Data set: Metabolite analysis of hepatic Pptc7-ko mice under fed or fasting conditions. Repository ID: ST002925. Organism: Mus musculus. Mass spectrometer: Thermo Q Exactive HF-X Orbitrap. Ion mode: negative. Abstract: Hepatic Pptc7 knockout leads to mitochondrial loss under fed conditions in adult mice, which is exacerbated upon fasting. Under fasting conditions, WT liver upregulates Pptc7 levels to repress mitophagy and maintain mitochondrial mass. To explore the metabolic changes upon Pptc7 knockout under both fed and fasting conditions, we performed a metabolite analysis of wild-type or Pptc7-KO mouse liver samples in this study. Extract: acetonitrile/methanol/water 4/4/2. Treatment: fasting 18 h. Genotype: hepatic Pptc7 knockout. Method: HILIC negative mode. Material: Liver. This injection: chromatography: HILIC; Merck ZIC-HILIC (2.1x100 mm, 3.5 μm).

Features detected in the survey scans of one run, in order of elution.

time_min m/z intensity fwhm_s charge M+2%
6.32 91.029 1.3e6 8 - -
6.37 135.970 3.4e6 36 - -
6.37 116.933 1.7e6 16 - -
6.39 760.492 3.4e6 24 1 -
6.39 191.019 1.6e6 85 - -
6.39 845.514 1.4e6 17 - -
6.39 516.282 1.0e6 9 - -
6.40 91.029 1.2e6 7 - -
6.41 98.024 1.8e6 17 - -
6.43 844.511 2.9e6 17 - -
6.45 98.024 1.9e6 2 - -
6.46 936.473 7.9e5 17 1 -
6.48 98.024 2.0e6 4 - -
6.48 192.069 1.8e6 46 - -
6.49 736.492 3.8e6 16 1 -
6.49 820.511 8.9e5 17 1 -
6.52 116.927 3.1e6 8 - -
6.54 91.029 1.2e6 4 - -
6.58 71.013 2.4e6 10 - -
6.59 197.031 2.9e6 27 - -
6.59 119.975 1.5e6 37 - -
6.60 328.963 1.1e6 34 - -
6.62 116.927 2.9e6 6 - -
6.63 91.029 1.2e6 6 - -
6.64 723.980 9.0e5 20 - -
6.66 111.008 3.5e6 49 - -
6.67 116.927 2.8e6 3 - -
6.69 156.066 2.3e6 13 - -
6.69 204.066 1.8e6 21 1 -
6.69 456.843 6.7e5 22 - -
6.69 822.526 6.6e5 13 1 -
6.69 209.045 6.4e5 31 - -
6.73 256.019 1.0e6 76 - -
6.74 116.927 2.9e6 4 - -
6.74 140.985 6.6e5 18 - -
6.74 524.278 1.7e6 35 - -
6.74 87.008 1.5e6 43 - -
6.74 91.029 1.2e6 2 - -
6.74 430.835 1.2e6 96 - -
6.74 728.524 7.0e5 6 1 -
6.75 712.492 4.9e6 9 1 -
6.75 716.517 4.6e6 7 1 -
6.75 84.950 3.7e6 59 - -
6.75 255.018 3.6e6 150 - -
6.75 796.511 1.8e6 7 1 16
6.75 156.004 1.7e6 334 - -
6.75 372.865 1.1e6 31 - -
6.75 370.923 6.7e5 29 - -
6.78 156.000 3.6e6 336 - -
6.78 71.013 2.2e6 7 - -
6.78 371.868 1.6e6 29 - -
6.78 154.875 9.0e5 7 - -
6.78 232.693 7.9e5 7 - -
6.78 146.849 7.9e5 7 - -
6.78 155.125 7.7e5 12 - -
6.78 147.079 7.0e5 9 - -
6.78 233.153 6.8e5 12 - -
6.78 412.824 6.2e5 35 - -
6.79 135.970 2.8e6 40 - -
6.79 116.024 1.9e6 46 - -
6.79 313.931 1.7e6 30 - -
6.79 117.055 1.5e6 30 - -
6.79 208.934 7.0e5 70 - -
6.80 136.990 1.8e6 334 - -
6.80 91.029 1.3e6 11 - -
6.81 512.268 7.2e5 12 - -
6.82 148.969 8.3e5 98 - -
6.83 647.344 6.3e5 14 - -
6.85 116.927 2.5e6 5 - -
6.87 207.993 1.8e6 12 2 -
6.89 274.880 1.4e6 29 - -
6.89 214.914 8.8e5 28 - -
6.89 143.045 8.1e5 14 - -
6.89 300.181 6.9e5 18 - -
6.90 235.953 4.0e6 78 - -
6.90 480.309 1.6e6 31 - -
6.90 476.278 1.2e6 34 - -
6.90 500.278 1.1e6 36 1 -
6.91 296.073 9.6e5 14 - -
6.91 157.005 9.3e5 293 - -
6.91 194.988 6.1e5 45 - -
6.92 156.943 8.7e5 31 - -
6.92 173.957 5.8e6 28 1 -
6.92 349.076 1.5e6 6 - -
6.92 167.931 8.0e5 40 - -
6.92 141.123 6.7e5 13 - -
6.93 135.030 1.0e6 8 - -
6.94 156.998 2.8e6 334 - -
6.94 478.294 1.1e6 28 - -
6.94 233.978 9.3e5 25 1 -
6.95 174.954 3.9e6 29 - -
6.95 155.946 1.4e6 28 - -
6.95 214.108 1.1e6 19 - -
6.95 946.579 8.1e5 8 1 30
6.95 922.579 6.3e5 6 1 -
6.96 114.935 2.2e6 2 - -
6.96 91.029 1.1e6 4 - -
6.99 452.278 3.4e6 29 1 -
6.99 237.091 3.0e6 20 - -
6.99 890.592 2.8e6 7 1 -
6.99 909.550 2.0e6 5 1 -
6.99 176.038 1.6e6 9 - -
6.99 899.565 1.2e6 5 1 -
7.00 892.607 3.9e6 7 1 -
7.00 473.282 7.2e5 14 1 -
7.01 170.996 4.1e6 14 - -
7.01 114.935 2.7e6 3 - -
7.01 137.986 1.2e6 89 - -
7.01 140.907 1.0e6 5 - -
7.01 263.140 7.4e5 5 - -
7.01 883.840 6.9e5 3 1 -
7.03 790.538 4.6e6 7 1 19
7.03 847.560 1.9e6 7 1 -
7.03 229.155 1.9e6 8 1 -
7.03 871.534 1.7e6 4 1 19
7.03 881.519 1.4e6 5 1 -
7.03 867.549 1.3e6 5 1 24
7.03 91.029 9.9e5 2 - -
7.03 794.571 8.8e5 7 1 -
7.04 162.022 5.2e6 12 - -
7.04 766.539 4.4e6 7 1 -
7.04 196.028 2.6e6 13 - -
7.04 838.560 2.5e6 8 1 -
7.04 823.561 1.7e6 7 1 -
7.04 843.549 1.1e6 7 1 -
7.04 146.027 8.4e5 12 - -
7.05 124.987 6.6e5 12 - -
7.06 116.024 1.8e6 11 - -
7.06 116.933 1.5e6 11 - -
7.06 144.001 1.3e6 12 1 -
7.06 145.050 7.4e5 23 - -
7.07 768.553 1.4e6 8 1 -
7.07 216.124 7.7e5 6 - -
7.07 147.029 7.5e5 50 - -
7.07 771.573 6.2e5 8 - -
7.08 740.524 1.1e6 9 - -
7.09 71.013 2.2e6 21 - -
7.09 145.069 1.2e6 14 - -
7.10 859.531 5.3e6 6 1 -
7.10 770.570 1.3e6 7 - -
7.10 318.083 1.3e6 8 1 -
7.10 175.024 1.2e6 8 - -
7.10 830.591 7.9e5 7 1 -
7.10 210.982 6.1e5 9 - -
7.11 861.549 4.4e6 3 1 17
7.11 210.044 4.4e6 12 1 6
7.11 819.550 3.3e6 7 1 -
7.11 802.559 1.6e6 5 1 -
7.11 788.546 7.4e5 5 1 -
7.12 790.563 3.3e6 4 1 -
7.12 116.024 1.9e6 3 - -
7.12 147.946 1.4e6 58 - -
7.12 116.928 9.4e5 11 - -
7.13 792.576 2.0e6 5 1 -
7.13 148.906 1.1e6 7 - -
7.14 146.907 2.4e6 16 - -
7.14 898.579 2.1e6 8 1 -
7.14 292.946 2.1e6 7 - -
7.14 91.029 1.2e6 7 - -
7.14 149.944 6.3e5 44 - -
7.15 233.924 2.6e6 7 1 8
7.15 116.933 1.9e6 6 - -
7.15 234.921 1.8e6 7 - -
7.15 135.030 1.5e6 6 - -
7.15 370.868 1.2e6 7 1 20
7.16 349.076 3.9e6 4 1 -
7.16 292.891 3.5e6 6 - -
7.16 310.902 3.5e6 6 1 14
7.16 235.953 2.4e6 8 - -
7.16 330.069 8.9e5 6 - -
7.16 293.891 7.2e5 6 - -
7.17 352.051 1.2e6 5 - -
7.17 256.019 7.9e5 11 - -
7.17 867.551 6.5e5 5 - -
7.18 85.003 1.8e6 2 - -
7.19 116.933 1.9e6 4 - -
7.20 254.961 1.9e6 9 - -
7.20 148.969 1.0e6 14 - -
7.21 102.019 1.1e6 53 - -
7.21 167.931 1.0e6 14 - -
7.21 243.899 9.6e5 8 - -
7.21 336.909 9.2e5 8 - -
7.21 226.069 8.6e5 20 - -
7.21 254.906 7.6e5 7 - -
7.21 162.939 6.9e5 15 - -
7.21 305.012 6.4e5 11 - -
7.21 147.962 6.1e5 14 - -
7.22 314.928 2.5e6 7 - -
7.22 374.894 1.1e6 7 1 -
7.22 396.930 7.2e5 7 - -
7.22 434.861 6.6e5 6 1 -
7.24 91.029 1.5e6 10 - -
7.24 119.946 6.3e5 12 - -
7.25 114.935 4.5e6 21 - -
7.25 124.001 2.9e6 56 - -
7.25 244.897 2.0e6 7 - -
7.25 116.933 2.0e6 3 - -
7.26 85.003 2.3e6 5 - -
7.26 271.940 2.0e6 10 - -
7.26 289.896 9.3e5 7 - -
